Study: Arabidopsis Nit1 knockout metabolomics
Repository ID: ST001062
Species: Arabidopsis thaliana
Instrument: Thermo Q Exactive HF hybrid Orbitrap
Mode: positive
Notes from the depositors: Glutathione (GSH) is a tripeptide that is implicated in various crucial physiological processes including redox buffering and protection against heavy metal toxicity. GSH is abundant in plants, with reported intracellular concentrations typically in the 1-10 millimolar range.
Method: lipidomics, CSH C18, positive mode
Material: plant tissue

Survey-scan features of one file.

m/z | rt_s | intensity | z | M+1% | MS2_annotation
577.5198 | 315 | 1.5e7 | 1 | 40 | C37H69O4+
766.5605 | 315 | 1.2e7 | 1 | 43 | PG 34:1, C40H77O10P [M+NH4]+
429.3733 | 315 | 9.9e6 | - | - |
907.5237 | 315 | 2.7e8 | 1 | 74 |
885.5543 | 315 | 7.6e6 | 1 | 63 |
149.0236 | 317 | 2.1e7 | - | - | C8H5O3+
772.5862 | 317 | 6.6e7 | 1 | 48 | C43H82NO8P [M+H]+
929.5048 | 317 | 8.8e6 | 1 | 84 |
768.5551 | 318 | 2.3e7 | 1 | 50 |
397.3834 | 318 | 1.7e7 | 1 | 31 |
784.5495 | 318 | 1.1e7 | 1 | 49 |
392.7784 | 318 | 8.9e6 | 2 | 46 |
716.5237 | 318 | 8.8e6 | 1 | 40 | PE 34:2, C39H74NO8P [M+H]+
742.5399 | 319 | 2.1e8 | 1 | 46 | PE 36:3, C41H76NO8P [M+H]+
798.6021 | 319 | 3.4e7 | 1 | 49 | C45H85NO8P+
764.5215 | 319 | 8.4e6 | 1 | 39 | C41H76NO8P [M+Na]+
734.5710 | 321 | 2.3e7 | 1 | 46 |
149.0236 | 322 | 2.3e7 | - | - | C8H5O3+
915.6029 | 322 | 2.0e7 | 1 | 52 |
910.6478 | 322 | 1.7e7 | 1 | 51 |
637.4811 | 324 | 7.7e6 | 1 | 44 | C39H66O5 [M+Na]+
632.5258 | 325 | 5.4e7 | 1 | 43 | DG 36:5, C39H66O5 [M+NH4]+
784.5480 | 326 | 8.1e6 | 1 | 44 |
782.5679 | 326 | 7.3e6 | 1 | 51 |
760.5867 | 326 | 7.3e8 | 1 | 47 | C42H82NO8P [M+H]+
751.5498 | 326 | 7.4e6 | 1 | 46 |
190.1430 | 326 | 7.4e6 | 2 | 12 |
579.5354 | 327 | 3.9e7 | 1 | 39 | C37H71O4+
768.5756 | 327 | 2.6e7 | 1 | 47 | PG 34:0, C40H79O10P [M+NH4]+
730.5392 | 327 | 9.0e6 | 1 | 44 | PE 35:2, C40H76NO8P [M+H]+
772.5940 | 328 | 1.7e8 | 1 | 48 |
936.6630 | 328 | 4.5e7 | 1 | 53 |
313.2740 | 328 | 1.5e7 | 1 | 19 | C19H37O3+
575.5040 | 328 | 1.0e7 | 1 | 44 | C37H67O4+
339.2898 | 328 | 1.0e7 | 1 | 22 | C21H39O3+
311.2584 | 328 | 7.3e6 | 1 | 15 |
337.2740 | 328 | 6.4e6 | 1 | 29 | C21H37O3+
777.5496 | 328 | 3.1e7 | 1 | 47 |
941.6185 | 328 | 9.5e6 | 1 | 49 |
907.5234 | 332 | 7.7e7 | 1 | 72 |
798.6099 | 332 | 2.1e7 | 1 | 50 |
803.5655 | 332 | 1.4e7 | 1 | 53 |
149.0235 | 333 | 2.4e7 | - | - | C8H5O3+
494.5665 | 333 | 6.3e6 | 1 | 41 | C34H72N+
740.5474 | 333 | 6.0e6 | 1 | 47 | C45H74NO7+
786.6024 | 336 | 8.2e8 | 1 | 49 | C44H85NO8P+
808.5837 | 336 | 2.0e7 | 1 | 52 |
196.6469 | 336 | 8.5e6 | 2 | 13 |
816.5759 | 336 | 7.7e6 | 1 | 55 | PS 38:2, C44H82NO10P [M+H]+
962.6788 | 336 | 1.2e7 | 1 | 51 |
718.5394 | 336 | 1.8e7 | 1 | 44 | PE 34:1, C39H76NO8P [M+H]+
812.6176 | 338 | 2.4e7 | 1 | 50 | C46H87NO8P+
967.6346 | 338 | 7.8e6 | 1 | 57 |
149.0236 | 340 | 2.2e7 | - | - | C8H5O3+
803.5659 | 340 | 1.9e7 | 1 | 51 |
798.6103 | 340 | 1.1e7 | 1 | 48 |
891.5284 | 343 | 7.2e6 | 1 | 63 |
749.6244 | 344 | 1.4e7 | 1 | 56 |
784.6617 | 345 | 2.8e7 | 1 | 60 |
149.0236 | 345 | 2.3e7 | - | - | C8H5O3+
744.5556 | 345 | 8.1e7 | 1 | 45 |
774.6023 | 345 | 1.2e7 | 1 | 46 |
149.0236 | 347 | 3.1e7 | - | - | C8H5O3+
812.6181 | 347 | 3.0e7 | 1 | 51 | C46H87NO8P+
391.2849 | 347 | 9.4e6 | 1 | 25 |
766.5372 | 347 | 9.0e6 | 1 | 44 |
532.4405 | 347 | 6.0e6 | 1 | 29 |
608.5261 | 351 | 7.0e7 | 1 | 41 |
613.4812 | 351 | 2.8e7 | 1 | 43 |
634.5416 | 352 | 2.4e7 | 1 | 44 |
639.4970 | 352 | 9.1e6 | 1 | 46 |
784.6617 | 352 | 6.5e6 | 1 | 59 |
663.4550 | 353 | 1.9e8 | 1 | 47 |
680.4816 | 353 | 8.5e7 | 1 | 48 |
708.5136 | 353 | 2.3e7 | 1 | 51 |
552.5360 | 353 | 1.6e7 | 1 | 39 | Cer 35:1;O2, C35H69NO3 [M+H]+
534.5253 | 353 | 5.8e6 | 1 | 37 | Cer 35:1;O2, C35H69NO3 [M+H-H2O]+
750.5596 | 354 | 6.5e7 | 1 | 52 |
764.5752 | 354 | 2.4e7 | 1 | 54 |
685.4368 | 354 | 1.1e7 | 1 | 47 |
779.5655 | 357 | 4.5e7 | 1 | 47 |
774.6105 | 358 | 5.3e7 | 1 | 47 |
149.0236 | 359 | 2.4e7 | - | - | C8H5O3+
749.6244 | 360 | 8.8e6 | 1 | 57 |
550.6295 | 361 | 2.4e7 | 1 | 41 |
943.6343 | 361 | 1.6e7 | 1 | 53 |
938.6792 | 361 | 7.8e6 | 1 | 53 |
130.1592 | 362 | 1.6e7 | - | - | C8H20N+
186.0584 | 362 | 1.3e7 | - | - |
788.6178 | 365 | 6.9e7 | 1 | 53 | C44H87NO8P+
842.6731 | 365 | 3.5e7 | - | - |
816.6573 | 365 | 2.1e7 | 1 | 51 |
784.6616 | 365 | 8.7e6 | 1 | 60 |
805.5814 | 366 | 7.0e6 | 1 | 46 |
838.6393 | 366 | 5.8e6 | 1 | 46 |
864.6550 | 367 | 1.0e7 | 1 | 54 |
149.0236 | 367 | 2.2e7 | - | - | C8H5O3+
885.5544 | 368 | 3.6e7 | 1 | 61 |
843.6765 | 368 | 1.9e7 | 1 | 31 |
893.5444 | 371 | 5.8e8 | 1 | 74 |
130.1594 | 371 | 9.2e6 | - | - | C8H20N+
223.3819 | 371 | 6.3e6 | 2 | 40 |
892.5373 | 371 | 5.8e7 | - | - |
768.5785 | 373 | 2.1e7 | 1 | 47 |
814.6335 | 375 | 7.0e6 | 1 | 50 | C46H88NO8P [M+H]+
844.6077 | 375 | 5.9e6 | 1 | 50 | PS 40:2, C46H86NO10P [M+H]+
679.6192 | 377 | 2.0e7 | 1 | 54 |
732.6671 | 377 | 8.5e6 | 1 | 54 | C50H86NO2+
885.5543 | 377 | 1.4e7 | 1 | 63 |
697.6298 | 377 | 1.4e7 | 1 | 53 |
149.0236 | 379 | 2.4e7 | - | - | C8H5O3+
784.6618 | 379 | 1.2e7 | 1 | 59 |
610.5418 | 380 | 8.8e7 | 1 | 42 |
615.4970 | 380 | 3.8e7 | 1 | 41 |
737.6224 | 381 | 6.4e6 | 1 | 54 |
772.5867 | 385 | 1.0e7 | 1 | 48 |
442.4050 | 386 | 9.5e6 | 1 | 32 |
870.6236 | 386 | 6.0e6 | - | - | PS 42:3, C48H88NO10P [M+H]+
149.0236 | 386 | 2.4e7 | - | - | C8H5O3+
580.5462 | 386 | 1.5e7 | 1 | 45 |
915.5261 | 387 | 6.7e6 | 1 | 75 |
893.5444 | 388 | 1.4e8 | 1 | 76 |
892.5362 | 388 | 7.7e6 | - | - |
636.5575 | 391 | 7.6e6 | 1 | 44 | DG 36:3, C39H70O5 [M+NH4]+
149.0236 | 393 | 2.7e7 | - | - | C8H5O3+
149.0236 | 396 | 2.3e7 | - | - | C8H5O3+
680.6210 | 397 | 7.9e6 | 1 | 44 | C42H81NO5 [M+H]+
798.6024 | 397 | 7.6e6 | 1 | 45 | PE 40:3, C45H84NO8P [M+H]+
149.0236 | 398 | 3.2e7 | - | - | C8H5O3+
545.5092 | 398 | 2.2e7 | 1 | 42 |
784.6618 | 401 | 7.1e7 | 1 | 59 |
749.6245 | 401 | 6.8e7 | 1 | 58 |
789.6169 | 401 | 2.7e7 | 1 | 54 |
812.6938 | 401 | 7.7e6 | 1 | 60 |
767.6343 | 401 | 5.9e6 | 1 | 71 |
548.5048 | 404 | 6.6e7 | 1 | 38 | C35H66NO3+
844.6890 | 404 | 3.9e7 | 1 | 52 | C48H93NO10 [M+H]+
682.6359 | 404 | 6.0e6 | 1 | 50 | C42H84NO5+
866.6707 | 406 | 1.7e7 | 1 | 53 | C48H93NO10 [M+Na]+
869.5592 | 406 | 1.0e7 | 1 | 65 |
149.0236 | 409 | 3.5e7 | - | - | C8H5O3+
761.2216 | 409 | 1.4e7 | - | - |
758.2232 | 411 | 4.9e7 | 1 | 73 |
149.0236 | 411 | 3.2e7 | - | - | C8H5O3+
872.6385 | 411 | 1.0e7 | 1 | 54 |
553.4413 | 411 | 8.0e6 | 1 | 43 |
612.5573 | 411 | 6.5e6 | 1 | 42 | DG 34:1, C37H70O5 [M+NH4]+
762.2200 | 411 | 5.8e6 | 1 | 38 |
149.0236 | 415 | 2.5e7 | - | - | C8H5O3+
638.5731 | 419 | 7.6e6 | 1 | 45 | DG 36:2, C39H72O5 [M+NH4]+
643.5284 | 419 | 6.4e6 | 1 | 43 |
149.0236 | 420 | 3.3e7 | - | - | C8H5O3+
301.1414 | 420 | 6.0e6 | 1 | 16 |
826.6337 | 422 | 7.1e6 | 1 | 54 | PE 42:3, C47H88NO8P [M+H]+
800.6179 | 424 | 2.1e7 | 1 | 50 | PE 40:2, C45H86NO8P [M+H]+
149.0236 | 429 | 2.7e7 | - | - | C8H5O3+
747.6816 | 429 | 8.9e6 | 1 | 57 |
805.6849 | 429 | 5.9e6 | 1 | 58 |
470.4364 | 432 | 5.9e6 | 1 | 32 |
787.6012 | 433 | 5.8e6 | 1 | 62 |
782.6457 | 433 | 1.7e7 | 1 | 60 |
747.6088 | 433 | 1.4e7 | 1 | 60 |
893.5562 | 433 | 1.1e7 | 1 | 63 |
826.6336 | 435 | 1.1e7 | - | - | PE 42:3, C47H88NO8P [M+H]+
871.5750 | 436 | 1.3e9 | 1 | 63 |
217.8897 | 436 | 1.4e7 | 2 | 20 |
218.1402 | 436 | 8.8e6 | - | - |
217.8965 | 436 | 8.2e6 | 2 | 18 |
827.6366 | 436 | 5.9e6 | 1 | 29 |
682.6354 | 437 | 1.1e7 | 1 | 50 | C42H83NO5 [M+H]+
747.6090 | 443 | 1.1e7 | 1 | 59 |
894.7014 | 443 | 9.1e6 | 1 | 51 |
508.5460 | 443 | 5.8e6 | 1 | 35 |
149.0236 | 443 | 2.6e7 | - | - | C8H5O3+
872.7181 | 444 | 3.4e7 | 1 | 57 |
832.2423 | 445 | 3.1e8 | 1 | 79 |
854.6881 | 445 | 2.8e7 | 1 | 64 | C53H92NO7+
814.6722 | 445 | 8.1e6 | 1 | 55 |
871.5747 | 447 | 5.3e8 | 1 | 61 |
648.6087 | 447 | 1.1e8 | 1 | 51 |
614.5730 | 447 | 3.8e7 | 1 | 37 | DG 34:0, C37H72O5 [M+NH4]+
579.5353 | 447 | 2.3e7 | 1 | 40 | C37H71O4+
893.5561 | 447 | 1.5e7 | 1 | 57 |
613.5715 | 447 | 1.3e7 | - | - |
782.6458 | 447 | 1.2e7 | 1 | 60 |
619.5280 | 447 | 9.8e6 | 1 | 40 |
784.6590 | 448 | 6.0e6 | 1 | 52 |
149.0236 | 452 | 3.4e7 | - | - | C8H5O3+
666.6407 | 453 | 9.3e6 | 1 | 49 | C42H84NO4+
149.0236 | 455 | 2.9e7 | - | - | C8H5O3+
301.1415 | 457 | 6.7e6 | 1 | 18 |
149.0236 | 457 | 3.1e7 | - | - | C8H5O3+
850.6314 | 461 | 5.9e6 | 1 | 57 | C47H90NNaO8P+
768.6669 | 461 | 1.9e8 | 1 | 59 |
751.6399 | 461 | 7.7e6 | 1 | 61 | C53H83O2+
828.6493 | 462 | 5.7e7 | 1 | 53 | PE 42:2, C47H90NO8P [M+H]+
773.6214 | 462 | 1.4e7 | 1 | 54 |
648.6090 | 464 | 8.9e7 | 1 | 51 |
613.5716 | 464 | 7.6e6 | 1 | 52 |
149.0236 | 467 | 3.8e7 | - | - | C8H5O3+
149.0236 | 469 | 3.4e7 | - | - | C8H5O3+
856.7044 | 472 | 3.0e7 | 1 | 59 |
668.6565 | 472 | 1.3e7 | 1 | 47 |
861.6594 | 472 | 9.4e6 | 1 | 55 |
149.0236 | 473 | 3.7e7 | 1 | 9 | C8H5O3+
906.2617 | 476 | 6.0e8 | 1 | 90 |
226.5611 | 476 | 6.2e6 | 1 | 10 |
301.1414 | 478 | 7.7e6 | 1 | 18 |
149.0236 | 482 | 3.1e7 | - | - | C8H5O3+
536.5775 | 482 | 7.8e6 | 1 | 41 |
642.6044 | 484 | 1.6e8 | 1 | 44 | DG 36:0, C39H76O5 [M+NH4]+
607.5669 | 484 | 1.0e8 | 1 | 42 | C39H75O4+
647.5594 | 484 | 5.0e7 | 1 | 43 |
814.6724 | 484 | 3.0e7 | 1 | 60 |
625.5777 | 484 | 8.1e6 | - | - | C39H77O5+
149.0236 | 485 | 3.6e7 | - | - | C8H5O3+
341.3055 | 485 | 1.5e7 | - | - | C21H41O3+
818.6883 | 485 | 9.7e6 | 1 | 60 | C50H92NO7+
301.1415 | 490 | 6.1e6 | 1 | 18 |
694.6724 | 492 | 6.4e6 | 1 | 49 |
149.0236 | 494 | 3.0e7 | - | - | C8H5O3+
832.7043 | 498 | 5.9e7 | 1 | 57 | C51H94NO7+
536.4384 | 498 | 5.5e7 | - | - |
397.3835 | 498 | 2.4e7 | 1 | 32 |
837.6593 | 498 | 1.3e7 | 1 | 56 |
856.6805 | 498 | 1.1e7 | 1 | 56 | PE 44:2, C49H94NO8P [M+H]+
537.4452 | 498 | 8.4e7 | 1 | 39 |
581.4363 | 499 | 1.1e7 | 1 | 44 | C41H57O2+
535.4308 | 499 | 7.0e6 | - | - |
716.6722 | 499 | 9.7e8 | 1 | 57 |
681.6348 | 499 | 8.5e7 | 1 | 58 |
698.6617 | 499 | 3.5e7 | 1 | 56 |
179.1646 | 499 | 9.9e6 | 2 | 14 |
179.1697 | 499 | 6.8e6 | 2 | 13 |
341.3208 | 499 | 5.9e6 | 1 | 25 | C25H41+
721.6264 | 501 | 9.5e7 | 1 | 58 |
850.6185 | 501 | 6.6e6 | 1 | 58 |
980.2806 | 505 | 5.4e8 | 1 | 96 |
245.0656 | 505 | 5.8e6 | - | - |
714.6562 | 506 | 8.8e6 | 1 | 51 |
864.6340 | 508 | 7.6e7 | 1 | 64 |
886.6155 | 508 | 1.2e7 | 1 | 64 |
149.0236 | 511 | 4.0e7 | - | - | C8H5O3+
812.6566 | 511 | 2.4e7 | 1 | 60 |
890.7247 | 511 | 1.1e7 | 1 | 61 |
817.6121 | 511 | 6.8e6 | 1 | 61 |
795.6302 | 511 | 6.6e6 | 1 | 57 |
149.0236 | 513 | 3.2e7 | - | - | C8H5O3+
149.0236 | 514 | 3.8e7 | - | - | C8H5O3+
301.1414 | 518 | 7.0e6 | - | - |
716.6720 | 520 | 6.7e6 | 1 | 52 |
751.6397 | 522 | 9.2e6 | 1 | 50 | C53H83O2+
768.6668 | 523 | 5.5e7 | 1 | 61 |
773.6215 | 523 | 9.6e6 | 1 | 57 |
149.0236 | 524 | 4.0e7 | - | - | C8H5O3+
149.0236 | 525 | 3.9e7 | 1 | 9 | C8H5O3+
654.6561 | 525 | 2.5e7 | 1 | 53 | C45H84NO+
659.6114 | 526 | 7.5e6 | 1 | 47 |
619.6188 | 526 | 6.3e6 | 1 | 54 | C45H79+
149.0236 | 528 | 3.4e7 | - | - | C8H5O3+
1054.2995 | 531 | 5.0e8 | 1 | 100 |
149.0235 | 531 | 3.3e7 | - | - | C8H5O3+
1055.3486 | 531 | 8.1e6 | 1 | 83 |
149.0235 | 533 | 3.1e7 | - | - | C8H5O3+
149.0236 | 535 | 3.4e7 | - | - | C8H5O3+
892.7404 | 535 | 1.8e7 | 1 | 61 | TG 54:8, C57H94O6 [M+NH4]+
897.6957 | 536 | 6.8e6 | 1 | 61 | C57H94O6 [M+Na]+
301.1414 | 539 | 1.1e7 | 1 | 17 |
149.0236 | 539 | 4.0e7 | 1 | 9 | C8H5O3+
149.0236 | 541 | 3.4e7 | - | - | C8H5O3+
158.0273 | 542 | 1.4e7 | - | - |
149.0236 | 544 | 3.4e7 | - | - | C8H5O3+
789.6888 | 548 | 3.0e7 | 1 | 63 |
784.7347 | 549 | 4.1e8 | 1 | 61 |
749.6969 | 549 | 3.2e7 | 1 | 64 |
766.7237 | 549 | 1.3e7 | 1 | 59 |
149.0236 | 553 | 3.5e7 | - | - | C8H5O3+
301.1414 | 554 | 9.5e6 | 1 | 18 |
125.5897 | 555 | 1.3e7 | - | - |
125.4788 | 555 | 1.2e7 | 3 | 14 |
125.3676 | 555 | 1.1e7 | - | - |
125.7007 | 555 | 8.4e6 | - | - |
1128.3183 | 555 | 3.3e8 | 1 | 110 |
125.5881 | 556 | 1.3e7 | 3 | 17 |
125.4772 | 556 | 1.3e7 | 3 | 13 |
125.3660 | 556 | 1.2e7 | - | - |
125.6991 | 556 | 8.6e6 | - | - |
766.6510 | 557 | 5.1e8 | 1 | 58 |
771.6055 | 557 | 2.8e7 | 1 | 54 |
749.6241 | 557 | 1.6e7 | 1 | 56 |
894.7559 | 559 | 2.0e7 | 1 | 60 |
149.0236 | 563 | 3.8e7 | - | - | C8H5O3+
149.0236 | 567 | 3.5e7 | 1 | 9 | C8H5O3+
301.1415 | 567 | 1.1e7 | 1 | 17 |
722.7190 | 573 | 3.0e7 | 1 | 55 | C50H92NO+
149.0236 | 575 | 3.8e7 | - | - | C8H5O3+
149.0236 | 579 | 3.1e7 | - | - | C8H5O3+
149.0236 | 582 | 4.4e7 | 1 | 8 | C8H5O3+
870.7564 | 582 | 9.7e6 | 1 | 62 | TG 52:5, C55H96O6 [M+NH4]+
896.7720 | 582 | 9.5e6 | 1 | 65 | TG 54:6, C57H98O6 [M+NH4]+
149.0236 | 586 | 3.6e7 | - | - | C8H5O3+
149.0236 | 589 | 4.2e7 | - | - | C8H5O3+
852.7972 | 590 | 3.0e7 | 1 | 68 |
149.0236 | 594 | 3.9e7 | 1 | 8 | C8H5O3+
690.6200 | 594 | 2.0e7 | 1 | 55 |
395.3679 | 594 | 1.4e7 | 1 | 32 |
695.5753 | 594 | 7.9e6 | 1 | 49 |
409.3835 | 595 | 3.7e7 | 1 | 32 | C30H49+
704.6356 | 595 | 2.5e7 | 1 | 53 | C48H82NO2+
709.5908 | 595 | 1.7e7 | 1 | 53 |
872.7720 | 604 | 9.8e6 | 1 | 59 |
149.0236 | 604 | 4.2e7 | - | - | C8H5O3+
834.7141 | 604 | 1.2e7 | 1 | 64 |
704.6357 | 605 | 1.3e7 | 1 | 52 | C48H82NO2+
409.3836 | 605 | 1.2e7 | 1 | 30 | C30H49+
709.5911 | 605 | 6.5e6 | 1 | 50 |
718.6514 | 607 | 3.2e7 | 1 | 54 | C49H84NO2+
678.6200 | 607 | 1.8e7 | 1 | 53 |
383.3679 | 607 | 1.4e7 | 1 | 32 | C28H47+
423.3992 | 608 | 4.2e7 | 1 | 34 | C31H51+
723.6067 | 608 | 1.5e7 | 1 | 57 |
149.0236 | 608 | 4.1e7 | - | - | C8H5O3+
301.1415 | 612 | 8.1e6 | 1 | 18 |
149.0236 | 613 | 3.9e7 | - | - | C8H5O3+
149.0236 | 619 | 3.6e7 | - | - | C8H5O3+
692.6358 | 619 | 1.6e8 | 1 | 51 | C47H82NO2+
397.3835 | 619 | 1.3e8 | 1 | 33 |
697.5907 | 619 | 4.0e7 | 1 | 49 |
840.7609 | 619 | 1.2e7 | 1 | 65 |
395.3680 | 619 | 1.1e7 | 1 | 27 | C29H47+
545.5092 | 619 | 7.0e6 | 1 | 41 |
409.3836 | 622 | 3.4e7 | 1 | 36 | C30H49+
706.6513 | 622 | 1.5e7 | 1 | 56 | C48H84NO2+
711.6067 | 622 | 1.0e7 | 1 | 52 |
149.0236 | 624 | 4.1e7 | - | - | C8H5O3+
301.1416 | 625 | 9.5e6 | 1 | 17 |
149.0236 | 626 | 4.1e7 | - | - | C8H5O3+
149.0236 | 629 | 4.2e7 | - | - | C8H5O3+
409.3835 | 630 | 1.4e7 | 1 | 32 | C30H49+
706.6513 | 630 | 8.4e6 | 1 | 52 | C48H84NO2+
423.3992 | 631 | 3.5e7 | 1 | 33 | C31H51+
720.6670 | 631 | 1.7e7 | 1 | 51 | C49H86NO2+
383.3679 | 631 | 1.5e7 | 1 | 33 | C28H47+
680.6357 | 631 | 1.2e7 | 1 | 54 |
725.6223 | 631 | 9.3e6 | 1 | 55 | C49H82NaO2+
149.0237 | 638 | 4.3e7 | - | - | C8H5O3+
842.7767 | 640 | 1.0e7 | 1 | 64 |
149.0236 | 642 | 4.7e7 | - | - | C8H5O3+
397.3836 | 642 | 1.8e8 | 1 | 32 |
694.6515 | 642 | 1.4e8 | 1 | 52 | C47H80O2 [M+NH4]+
699.6065 | 642 | 3.1e7 | 1 | 52 |
545.5092 | 642 | 1.4e7 | 1 | 42 |
149.0236 | 645 | 4.0e7 | - | - | C8H5O3+
301.1416 | 655 | 1.2e7 | 1 | 17 |
149.0236 | 655 | 4.8e7 | 1 | 9 | C8H5O3+
869.8347 | 657 | 2.7e7 | 1 | 60 |
874.7900 | 657 | 8.5e6 | 1 | 57 |
908.8237 | 657 | 1.4e7 | 1 | 72 |
149.0236 | 659 | 4.2e7 | - | - | C8H5O3+
818.7768 | 663 | 1.4e7 | 1 | 64 |
545.5093 | 663 | 1.3e7 | 1 | 45 |
823.7320 | 663 | 6.7e6 | 1 | 58 |
948.8553 | 669 | 1.9e7 | 1 | 71 |
545.5094 | 669 | 1.1e7 | 1 | 42 |
149.0237 | 674 | 4.4e7 | - | - | C8H5O3+
149.0236 | 677 | 4.1e7 | - | - | C8H5O3+
910.8392 | 677 | 2.1e7 | 1 | 69 |
367.3365 | 677 | 1.1e7 | 1 | 28 |
149.0236 | 679 | 4.9e7 | - | - | C8H5O3+
898.8393 | 683 | 7.3e6 | 1 | 72 |
910.8393 | 684 | 7.4e6 | 1 | 67 |
149.0236 | 686 | 4.3e7 | - | - | C8H5O3+
976.8863 | 689 | 7.9e7 | 1 | 75 |
981.8415 | 689 | 9.6e6 | 1 | 73 |
149.0236 | 691 | 4.0e7 | - | - | C8H5O3+
149.0236 | 693 | 4.9e7 | - | - | C8H5O3+
149.0236 | 697 | 4.5e7 | - | - | C8H5O3+
886.8391 | 697 | 1.3e7 | 1 | 67 |
369.3522 | 700 | 9.9e8 | 1 | 29 | C27H45+
724.6983 | 700 | 3.3e8 | 1 | 54 | CE 22:1, C49H86O2 [M+NH4]+
729.6531 | 701 | 2.3e7 | 1 | 51 |
1076.0159 | 701 | 1.4e7 | 1 | 79 |
149.0236 | 704 | 4.0e7 | - | - | C8H5O3+
886.8389 | 704 | 6.9e6 | 1 | 69 |
926.8704 | 704 | 1.4e7 | 1 | 74 |
983.8570 | 706 | 1.2e7 | 1 | 73 |
978.9022 | 706 | 1.3e8 | 1 | 76 |
681.6347 | 706 | 1.2e7 | 1 | 61 |
914.8705 | 708 | 1.8e7 | 1 | 68 |
149.0236 | 709 | 4.7e7 | - | - | C8H5O3+
301.1415 | 711 | 9.3e6 | 1 | 19 |
1044.9491 | 713 | 4.5e7 | 1 | 79 |
149.0236 | 716 | 5.1e7 | 1 | 10 | C8H5O3+
980.9175 | 718 | 2.6e7 | 1 | 76 |
954.9021 | 718 | 9.9e7 | 1 | 73 |
681.6348 | 718 | 1.1e7 | 1 | 58 |
959.8571 | 718 | 6.5e6 | 1 | 72 |
916.8860 | 719 | 3.2e7 | 1 | 66 |
149.0236 | 719 | 6.0e7 | - | - | C8H5O3+
1046.9650 | 721 | 6.1e7 | 1 | 80 |
